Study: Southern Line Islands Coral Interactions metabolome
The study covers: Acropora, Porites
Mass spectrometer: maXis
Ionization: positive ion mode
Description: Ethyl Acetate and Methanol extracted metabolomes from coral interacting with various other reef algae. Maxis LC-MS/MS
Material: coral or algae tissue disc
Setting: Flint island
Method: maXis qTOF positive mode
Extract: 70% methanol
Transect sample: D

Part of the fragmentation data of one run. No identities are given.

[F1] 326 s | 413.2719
378.212,43%;
375.851,54%;
368.888,59%;
360.855,40%;
334.850,41%;
328.384,45%;
319.852,42%;
307.861,59%;
304.119,63%;
271.911,44%;
237.103,48%;
221.124,40%;
219.094,48%;
203.011,48%;
179.116,100%;
147.118,46%;
115.053,51%;
107.086,43%

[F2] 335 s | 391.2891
389.300,33%;
389.255,42%;
364.117,35%;
336.158,41%;
335.188,39%;
330.916,32%;
306.187,33%;
304.222,38%;
302.101,35%;
291.136,38%;
290.912,34%;
271.858,35%;
248.832,35%;
170.963,35%;
167.085,32%;
155.004,42%;
149.022,100%;
116.972,35%

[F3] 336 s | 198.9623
187.016,43%;
175.974,32%;
174.970,62%;
170.082,33%;
167.095,32%;
158.969,57%;
157.002,31%;
156.974,49%;
148.068,42%;
140.960,32%;
138.959,34%;
128.977,31%;
125.011,34%;
122.951,46%;
120.972,32%;
120.956,100%;
109.103,39%;
106.991,32%

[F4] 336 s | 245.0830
239.102,53%;
217.155,45%;
215.095,44%;
188.101,41%;
187.099,57%;
174.900,47%;
173.909,50%;
168.963,55%;
160.940,42%;
158.109,47%;
151.006,41%;
147.104,45%;
147.041,46%;
146.091,100%;
130.021,54%;
129.042,59%;
128.986,54%;
79.902,56%

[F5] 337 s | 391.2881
389.249,71%;
375.227,30%;
361.282,38%;
260.905,38%;
255.110,41%;
253.161,30%;
249.055,42%;
238.113,32%;
227.098,38%;
217.070,32%;
214.938,28%;
198.028,30%;
197.091,55%;
167.033,31%;
158.094,34%;
156.995,32%;
150.027,28%;
149.024,100%

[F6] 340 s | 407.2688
394.343,36%;
360.250,29%;
354.850,34%;
333.180,29%;
325.081,34%;
319.888,40%;
300.016,47%;
237.076,33%;
227.107,31%;
224.911,30%;
222.775,36%;
215.126,100%;
155.920,41%;
140.048,38%;
121.097,30%;
111.117,30%;
105.056,30%;
86.001,40%

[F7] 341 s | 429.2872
429.281,100%;
427.274,34%;
387.247,17%;
386.850,16%;
354.404,20%;
334.846,16%;
316.859,19%;
291.860,22%;
274.817,16%;
264.949,19%;
246.296,17%;
237.116,17%;
222.096,16%;
189.964,22%;
164.922,16%;
132.094,15%;
123.068,17%;
119.095,17%

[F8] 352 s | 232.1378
205.112,12%;
204.107,20%;
203.100,15%;
189.074,19%;
188.071,100%;
184.031,13%;
176.142,12%;
175.100,12%;
172.087,14%;
160.075,19%;
149.095,14%;
148.117,12%;
136.079,14%;
134.055,13%;
131.003,13%;
130.069,12%;
120.999,18%;
107.073,12%

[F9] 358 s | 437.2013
435.249,75%;
390.255,88%;
372.144,100%;
351.114,76%;
349.833,88%;
341.238,78%;
334.915,78%;
326.241,75%;
322.849,78%;
320.073,97%;
307.036,75%;
289.004,76%;
285.846,78%;
251.088,90%;
232.951,88%;
182.084,76%;
163.106,78%;
96.886,78%

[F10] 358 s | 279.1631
239.136,61%;
230.929,57%;
224.128,99%;
217.895,54%;
216.051,49%;
209.101,43%;
195.091,100%;
191.041,47%;
187.926,52%;
156.973,52%;
152.109,53%;
150.034,51%;
149.041,57%;
149.021,87%;
140.984,48%;
134.944,48%;
132.083,57%;
131.921,47%

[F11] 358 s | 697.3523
694.441,49%;
661.367,68%;
644.731,63%;
621.217,49%;
618.640,48%;
596.701,51%;
574.756,67%;
560.969,48%;
519.241,52%;
496.072,100%;
454.183,67%;
446.862,65%;
424.083,84%;
399.176,52%;
371.158,54%;
357.174,90%;
299.151,52%;
187.149,54%

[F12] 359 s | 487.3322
485.319,91%;
446.294,81%;
445.290,86%;
428.855,100%;
426.862,81%;
420.839,68%;
419.212,82%;
413.267,86%;
410.847,96%;
393.833,77%;
333.166,74%;
322.892,72%;
313.111,89%;
287.160,70%;
251.211,93%;
219.095,68%;
191.079,70%;
115.087,89%

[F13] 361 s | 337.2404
296.911,100%;
280.898,74%;
261.061,70%;
245.933,79%;
238.156,72%;
234.106,85%;
226.900,69%;
207.112,79%;
203.149,69%;
197.091,74%;
189.109,72%;
183.095,93%;
171.117,80%;
152.069,100%;
132.087,74%;
129.055,72%;
127.009,85%;
109.099,72%

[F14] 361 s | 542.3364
540.303,12%;
480.486,11%;
453.873,13%;
452.005,12%;
442.845,14%;
420.137,13%;
402.491,13%;
366.213,18%;
301.141,11%;
267.069,14%;
263.116,12%;
239.090,10%;
193.231,13%;
184.074,100%;
167.113,12%;
149.148,12%;
131.092,13%;
130.073,11%

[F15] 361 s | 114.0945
114.094,100%

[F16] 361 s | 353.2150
351.211,44%;
315.903,49%;
310.138,46%;
292.905,39%;
263.145,41%;
241.178,39%;
239.167,39%;
239.081,48%;
232.902,44%;
182.119,40%;
176.107,42%;
175.068,49%;
163.154,41%;
163.111,63%;
156.036,38%;
127.076,100%;
123.045,40%;
105.075,76%

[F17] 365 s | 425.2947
425.290,100%;
375.276,43%;
353.221,53%;
339.296,41%;
333.132,46%;
323.221,45%;
318.981,49%;
306.940,48%;
301.179,43%;
295.900,53%;
279.039,42%;
271.065,61%;
217.101,61%;
215.090,64%;
177.123,39%;
171.068,58%;
158.089,43%;
123.041,45%

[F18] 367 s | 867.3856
751.614,9%;
720.331,8%;
689.003,9%;
591.239,9%;
507.481,9%;
484.886,9%;
455.170,27%;
454.168,61%;
453.228,9%;
453.166,100%;
438.184,9%;
395.233,9%;
353.255,8%;
350.082,10%;
267.050,12%;
218.928,8%;
187.106,10%;
104.104,13%

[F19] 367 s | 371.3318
355.938,26%;
335.076,24%;
317.153,25%;
269.270,24%;
268.265,100%;
260.993,26%;
255.174,25%;
246.101,25%;
233.033,22%;
229.118,26%;
224.899,26%;
197.964,28%;
170.990,24%;
167.018,25%;
150.093,23%;
149.012,20%;
111.112,32%;
109.022,27%

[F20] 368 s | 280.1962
224.131,100%;
195.094,40%;
183.918,32%;
180.068,34%;
165.026,28%;
155.029,27%;
152.112,36%;
150.093,27%;
149.021,49%;
148.074,38%;
148.052,27%;
145.064,32%;
141.055,38%;
133.982,30%;
133.041,29%;
109.101,32%;
109.068,29%;
97.088,44%

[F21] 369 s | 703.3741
701.193,24%;
700.344,22%;
640.750,24%;
616.277,22%;
476.890,23%;
438.238,22%;
437.192,100%;
414.251,22%;
402.152,23%;
388.257,27%;
377.118,26%;
301.141,26%;
293.188,24%;
292.225,21%;
247.175,26%;
245.232,33%;
213.159,24%;
117.069,21%

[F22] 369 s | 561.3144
561.308,100%;
504.267,19%;
461.115,20%;
420.268,21%;
416.856,21%;
366.873,18%;
351.898,25%;
314.091,16%;
313.277,17%;
282.960,17%;
281.148,20%;
267.128,17%;
263.142,17%;
235.049,17%;
223.100,17%;
223.025,18%;
146.988,17%;
132.099,16%

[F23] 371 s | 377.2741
317.182,34%;
294.932,44%;
289.172,38%;
267.214,62%;
266.189,43%;
252.086,35%;
243.176,34%;
227.116,35%;
226.169,38%;
202.005,36%;
189.162,46%;
157.103,33%;
145.100,34%;
133.084,33%;
131.085,34%;
117.070,36%;
105.073,100%;
67.936,34%

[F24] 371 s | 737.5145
737.505,100%;
688.685,16%;
653.250,14%;
642.717,12%;
621.784,12%;
603.249,14%;
591.211,17%;
561.785,14%;
534.776,14%;
477.473,13%;
474.113,15%;
452.895,12%;
428.885,14%;
351.133,13%;
349.186,17%;
305.902,12%;
242.280,12%;
184.069,15%

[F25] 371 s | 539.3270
536.335,38%;
451.494,38%;
433.476,37%;
427.904,36%;
411.283,35%;
395.099,47%;
377.466,39%;
269.047,35%;
209.148,48%;
209.079,38%;
201.169,41%;
194.082,45%;
187.158,36%;
184.075,100%;
151.075,35%;
141.074,36%;
123.081,34%;
104.114,48%

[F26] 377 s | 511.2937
481.324,67%;
478.192,73%;
427.311,78%;
408.816,66%;
406.305,66%;
383.179,67%;
368.884,66%;
337.199,67%;
324.166,72%;
311.914,84%;
293.842,75%;
291.150,70%;
265.225,67%;
242.292,69%;
237.109,83%;
213.002,83%;
156.101,69%;
101.078,100%

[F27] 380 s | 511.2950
461.954,60%;
452.235,58%;
392.114,67%;
387.007,59%;
354.161,60%;
308.197,60%;
308.152,70%;
305.067,75%;
290.859,59%;
282.261,59%;
280.268,60%;
267.164,71%;
265.047,68%;
184.072,100%;
166.060,60%;
160.832,60%;
123.116,67%;
111.127,93%

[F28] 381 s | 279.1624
225.150,43%;
224.130,100%;
221.121,29%;
210.884,33%;
202.082,38%;
200.926,31%;
196.893,30%;
195.087,46%;
184.110,32%;
149.022,94%;
138.118,29%;
133.062,38%;
121.032,34%;
119.088,32%;
117.071,38%;
115.971,31%;
109.104,37%;
105.004,48%

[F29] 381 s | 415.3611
362.332,21%;
306.863,19%;
291.093,29%;
256.084,18%;
225.045,18%;
186.086,18%;
181.151,21%;
166.087,20%;
154.957,25%;
134.069,19%;
133.101,28%;
133.065,100%;
132.821,21%;
125.003,21%;
120.966,19%;
116.091,31%;
116.071,21%;
115.088,90%

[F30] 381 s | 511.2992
511.296,100%;
415.784,35%;
413.037,43%;
381.125,39%;
371.677,33%;
341.202,34%;
314.056,33%;
311.251,32%;
288.200,33%;
284.251,36%;
279.100,36%;
250.150,38%;
223.097,50%;
204.181,33%;
184.070,60%;
173.131,33%;
165.171,45%;
138.065,39%

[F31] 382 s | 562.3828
562.376,100%;
517.235,25%;
507.258,47%;
462.484,25%;
389.030,22%;
368.140,26%;
353.180,26%;
333.180,22%;
313.280,27%;
295.148,25%;
290.153,22%;
220.941,33%;
175.148,23%;
173.034,27%;
146.983,24%;
119.024,23%;
109.968,22%;
104.106,44%

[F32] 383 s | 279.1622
263.145,22%;
249.936,30%;
225.132,27%;
224.129,100%;
198.928,33%;
195.090,46%;
194.912,23%;
194.085,41%;
166.866,21%;
153.953,23%;
153.023,21%;
151.104,36%;
149.025,50%;
134.071,22%;
128.061,21%;
121.091,23%;
110.101,20%;
109.101,21%

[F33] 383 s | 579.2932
577.359,38%;
507.611,35%;
464.399,35%;
451.879,33%;
355.428,32%;
354.307,49%;
353.749,34%;
353.270,100%;
341.871,33%;
339.285,34%;
336.249,35%;
311.226,57%;
301.147,58%;
278.050,35%;
266.088,41%;
265.004,34%;
231.005,61%;
228.266,33%

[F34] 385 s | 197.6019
186.089,50%;
177.084,83%;
165.085,100%;
164.014,48%;
162.946,48%;
159.077,50%;
157.072,55%;
156.961,50%;
156.078,92%;
155.078,63%;
150.076,59%;
148.061,58%;
147.076,94%;
138.952,63%;
138.070,92%;
124.034,48%;
117.073,49%;
106.997,50%

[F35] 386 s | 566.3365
563.375,45%;
563.314,38%;
507.256,75%;
465.214,30%;
429.168,27%;
335.181,28%;
326.284,29%;
323.153,39%;
303.296,26%;
301.136,49%;
294.163,30%;
289.150,44%;
280.178,31%;
258.778,26%;
208.110,29%;
184.075,100%;
105.110,31%;
104.109,48%

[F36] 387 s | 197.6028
186.089,13%;
177.085,42%;
176.012,12%;
168.999,13%;
168.081,31%;
165.085,33%;
160.115,13%;
159.070,25%;
157.057,13%;
156.962,19%;
156.080,100%;
155.071,12%;
148.065,14%;
147.075,48%;
140.960,17%;
139.050,13%;
138.070,36%;
136.123,13%

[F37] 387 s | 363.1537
354.205,35%;
353.164,75%;
336.151,52%;
335.151,75%;
318.145,34%;
317.142,100%;
306.166,34%;
295.041,34%;
282.110,43%;
249.181,42%;
249.152,35%;
205.060,40%;
177.086,39%;
125.056,33%;
125.016,37%;
124.996,37%;
123.083,46%;
112.994,38%

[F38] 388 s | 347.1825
347.181,100%;
345.176,16%;
335.964,18%;
331.269,14%;
299.926,14%;
289.164,15%;
288.152,15%;
283.097,16%;
275.166,14%;
271.163,14%;
252.013,14%;
235.049,14%;
233.032,13%;
232.164,13%;
156.079,17%;
156.040,20%;
152.993,13%;
123.114,15%

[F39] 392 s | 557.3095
437.330,21%;
399.685,19%;
331.189,18%;
314.274,56%;
303.768,17%;
291.205,17%;
289.147,42%;
286.975,22%;
275.140,20%;
261.037,17%;
242.113,21%;
211.150,17%;
198.950,19%;
196.075,100%;
184.129,18%;
175.150,19%;
151.153,20%;
116.108,42%

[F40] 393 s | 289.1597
272.995,31%;
261.095,31%;
241.113,33%;
215.992,33%;
202.141,30%;
197.088,35%;
194.909,33%;
186.102,31%;
177.028,60%;
174.040,29%;
167.036,31%;
164.986,30%;
147.007,30%;
146.063,29%;
139.032,36%;
135.032,30%;
131.003,100%;
48.043,31%

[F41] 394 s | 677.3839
635.114,48%;
634.322,49%;
480.822,46%;
421.877,48%;
415.158,48%;
414.257,60%;
413.275,100%;
412.733,45%;
411.339,52%;
408.302,86%;
365.182,44%;
339.289,48%;
336.271,45%;
283.274,50%;
265.256,53%;
195.134,45%;
140.071,48%;
133.068,50%

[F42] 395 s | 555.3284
523.321,8%;
313.276,12%;
307.160,11%;
300.312,9%;
293.174,10%;
291.198,11%;
290.159,23%;
289.153,100%;
269.069,10%;
269.030,8%;
241.246,9%;
239.239,9%;
234.095,13%;
233.094,10%;
177.028,10%;
168.080,8%;
119.093,8%;
98.983,12%

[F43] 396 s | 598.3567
596.285,32%;
577.139,36%;
518.216,36%;
456.276,35%;
415.246,77%;
398.921,34%;
366.182,37%;
348.965,35%;
335.199,38%;
332.180,100%;
289.217,35%;
278.136,33%;
265.017,38%;
208.000,45%;
192.966,32%;
157.126,35%;
141.152,44%;
123.079,35%

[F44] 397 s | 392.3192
364.858,35%;
356.821,31%;
279.161,48%;
263.158,36%;
255.195,30%;
233.188,33%;
222.110,32%;
216.973,30%;
208.078,37%;
193.088,38%;
190.088,31%;
187.155,41%;
186.812,34%;
184.975,32%;
166.961,29%;
149.025,100%;
136.929,38%;
125.061,31%

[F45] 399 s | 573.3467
570.859,34%;
501.396,39%;
493.287,48%;
424.886,37%;
392.250,39%;
389.299,38%;
308.227,39%;
305.184,39%;
281.087,37%;
261.041,100%;
259.066,36%;
250.184,39%;
231.967,35%;
184.070,98%;
173.028,74%;
161.099,48%;
141.161,34%;
104.109,73%

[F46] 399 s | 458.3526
442.347,28%;
424.677,26%;
400.225,26%;
398.320,32%;
397.181,24%;
373.043,26%;
342.263,59%;
305.188,23%;
293.058,25%;
290.223,31%;
287.203,53%;
286.200,100%;
236.151,29%;
234.094,26%;
229.965,24%;
176.086,25%;
174.078,39%;
102.057,23%

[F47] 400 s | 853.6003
853.590,100%;
851.050,30%;
815.136,28%;
809.153,33%;
809.022,27%;
808.009,30%;
783.331,32%;
782.189,37%;
663.215,35%;
649.631,34%;
607.345,40%;
540.358,48%;
510.286,34%;
476.202,28%;
446.163,30%;
424.931,28%;
422.257,41%;
291.191,32%

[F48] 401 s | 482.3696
480.328,51%;
396.829,32%;
381.008,28%;
369.137,49%;
355.161,29%;
347.855,32%;
313.291,41%;
269.201,32%;
259.086,36%;
258.285,31%;
231.113,32%;
219.045,28%;
193.093,28%;
184.074,57%;
164.916,32%;
144.932,34%;
124.999,39%;
104.106,100%

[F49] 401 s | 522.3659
519.423,19%;
504.407,25%;
490.207,21%;
463.227,19%;
442.045,20%;
417.295,20%;
303.187,22%;
278.176,21%;
268.020,18%;
263.193,22%;
263.145,19%;
256.077,19%;
233.194,21%;
184.074,100%;
161.096,20%;
126.100,21%;
104.108,18%;
99.111,18%

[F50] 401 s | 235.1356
220.078,46%;
217.159,62%;
216.944,45%;
197.012,43%;
189.134,46%;
178.934,55%;
177.129,43%;
175.109,43%;
171.112,38%;
156.096,44%;
149.134,53%;
149.066,41%;
148.136,44%;
147.121,100%;
133.066,37%;
128.061,36%;
121.064,67%;
107.046,44%

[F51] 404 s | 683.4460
589.116,84%;
571.782,80%;
536.318,80%;
511.902,90%;
493.531,86%;
453.500,84%;
410.323,88%;
407.204,82%;
371.177,100%;
370.227,98%;
322.191,88%;
291.191,92%;
286.312,86%;
265.111,84%;
235.094,98%;
215.189,78%;
145.011,90%;
137.151,86%

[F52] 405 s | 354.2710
313.250,27%;
242.103,34%;
238.918,28%;
215.023,29%;
212.143,28%;
200.127,41%;
182.117,100%;
176.105,30%;
157.122,28%;
154.128,34%;
147.116,31%;
147.082,27%;
137.094,31%;
135.087,28%;
119.086,27%;
105.073,26%;
99.089,30%;
95.091,29%

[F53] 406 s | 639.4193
637.444,61%;
577.298,65%;
534.242,77%;
520.762,67%;
509.254,84%;
508.248,70%;
472.757,64%;
407.180,100%;
390.291,71%;
377.160,59%;
366.151,65%;
349.208,72%;
243.288,59%;
195.004,62%;
178.129,59%;
155.088,64%;
133.094,62%;
107.967,68%

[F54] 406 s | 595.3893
577.264,89%;
539.338,45%;
499.817,49%;
471.218,54%;
433.258,54%;
407.180,45%;
371.166,48%;
365.146,45%;
347.219,56%;
307.142,46%;
271.118,48%;
265.003,87%;
203.053,58%;
178.988,44%;
135.057,43%;
125.973,45%;
117.092,55%;
104.106,100%

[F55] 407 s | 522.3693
504.352,23%;
416.291,20%;
410.412,20%;
405.019,21%;
388.363,20%;
347.295,20%;
344.700,21%;
310.167,26%;
236.149,67%;
185.084,39%;
184.075,100%;
156.037,25%;
140.144,39%;
137.063,19%;
119.088,23%;
115.074,20%;
105.114,22%;
103.081,19%

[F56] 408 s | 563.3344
561.364,26%;
461.239,16%;
394.265,20%;
384.435,23%;
367.231,17%;
329.117,16%;
322.271,20%;
295.182,16%;
294.177,29%;
293.207,21%;
293.174,100%;
240.246,16%;
228.943,19%;
181.119,20%;
138.137,18%;
133.082,17%;
129.106,20%;
120.088,16%

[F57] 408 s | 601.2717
599.422,81%;
520.363,81%;
503.253,78%;
497.208,80%;
491.235,89%;
457.281,78%;
457.166,91%;
446.918,87%;
392.307,91%;
344.043,81%;
335.238,98%;
313.206,78%;
311.076,76%;
277.102,80%;
226.053,80%;
208.001,91%;
188.891,81%;
173.027,100%

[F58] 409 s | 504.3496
489.318,15%;
456.673,15%;
446.264,28%;
445.268,100%;
444.271,15%;
440.825,21%;
433.194,15%;
422.810,18%;
358.150,17%;
332.233,16%;
293.165,15%;
267.151,16%;
235.130,15%;
206.065,21%;
188.153,15%;
180.148,15%;
121.067,16%;
104.080,20%

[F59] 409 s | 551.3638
459.284,56%;
457.205,58%;
448.973,56%;
419.840,52%;
409.344,71%;
357.164,58%;
293.175,87%;
283.111,64%;
282.903,52%;
267.121,51%;
265.066,51%;
261.064,56%;
234.927,53%;
184.072,100%;
152.057,74%;
137.070,58%;
104.104,51%;
50.967,61%

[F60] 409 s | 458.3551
372.172,6%;
347.211,9%;
346.223,8%;
343.269,19%;
342.266,100%;
287.204,13%;
286.202,83%;
232.147,6%;
231.139,16%;
230.138,86%;
228.011,6%;
220.181,7%;
174.078,6%;
162.000,9%;
158.120,7%;
151.150,7%;
120.090,6%;
63.992,6%
